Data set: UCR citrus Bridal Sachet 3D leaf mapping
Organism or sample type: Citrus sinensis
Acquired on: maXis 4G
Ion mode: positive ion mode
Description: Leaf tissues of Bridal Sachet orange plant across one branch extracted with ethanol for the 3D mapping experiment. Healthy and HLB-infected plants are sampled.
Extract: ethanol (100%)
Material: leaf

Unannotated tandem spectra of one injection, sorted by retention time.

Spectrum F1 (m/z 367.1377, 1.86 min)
263.126 100
126.998 36
305.137 21
134.093 16
147.042 15
261.895 15
151.037 15
288.070 15
207.063 14
279.071 14
365.135 14
149.042 12
276.101 10
157.009 7

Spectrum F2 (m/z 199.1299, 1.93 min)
199.129 100
151.004 15
123.081 12
158.961 11
146.959 11
149.096 9
121.099 8
121.032 7
174.965 6
139.962 5
152.130 4

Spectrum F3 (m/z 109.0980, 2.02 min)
109.099 100
87.001 36
81.067 19
96.007 15
95.010 14
89.123 4
106.134 4

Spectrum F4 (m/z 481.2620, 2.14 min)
481.266 100
207.065 11
437.213 8
85.015 7
236.024 6
237.048 6
406.209 6
371.106 5
107.067 5
127.040 4
479.689 4
142.991 4
203.102 4
163.074 4

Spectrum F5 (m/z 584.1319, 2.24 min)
584.132 100
437.088 97
455.091 76
387.040 50
351.021 43
405.049 43
369.028 43
489.065 39
519.116 35
313.073 34
458.083 32
581.304 31
518.111 28
470.083 27

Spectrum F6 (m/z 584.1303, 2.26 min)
584.124 100
437.088 40
455.096 39
565.154 37
417.058 30
405.050 27
489.079 25
387.040 24
189.055 22
581.310 20
566.159 19
313.069 18
518.109 17
314.068 17

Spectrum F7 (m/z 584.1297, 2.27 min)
584.128 100
455.094 38
565.162 38
458.088 30
294.065 27
283.061 23
284.063 21
581.125 19
313.072 16
208.048 14
397.096 14
519.514 14
581.330 14
286.085 14

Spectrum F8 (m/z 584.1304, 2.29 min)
177.057 100
219.019 95
371.109 93
560.094 69
433.122 67
561.205 65
379.085 62
319.023 55
337.073 55
355.140 55
523.295 55
547.069 55
325.063 53
545.129 51

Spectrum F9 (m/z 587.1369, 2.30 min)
587.143 100
518.165 14
121.098 13
473.100 13
287.149 12
365.048 12
455.097 12
445.099 12
518.619 12
584.634 12
477.152 11
256.974 11
462.209 11
213.033 10

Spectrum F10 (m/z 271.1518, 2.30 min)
271.152 100
249.130 3
247.085 2
261.101 2
149.090 2
167.017 2
136.933 1
195.014 1
123.041 1
248.093 1
191.017 1
142.957 1
127.035 1
175.062 1

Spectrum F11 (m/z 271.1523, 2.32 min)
271.153 100
247.090 3
198.250 2
219.014 2
267.117 2
250.067 2
173.135 2
246.046 2
160.980 1
233.067 1
237.093 1
201.989 1
243.083 1
163.076 1

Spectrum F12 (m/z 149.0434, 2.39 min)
149.042 100
133.011 20
75.022 11
115.003 11
107.052 7
134.013 5
105.028 5
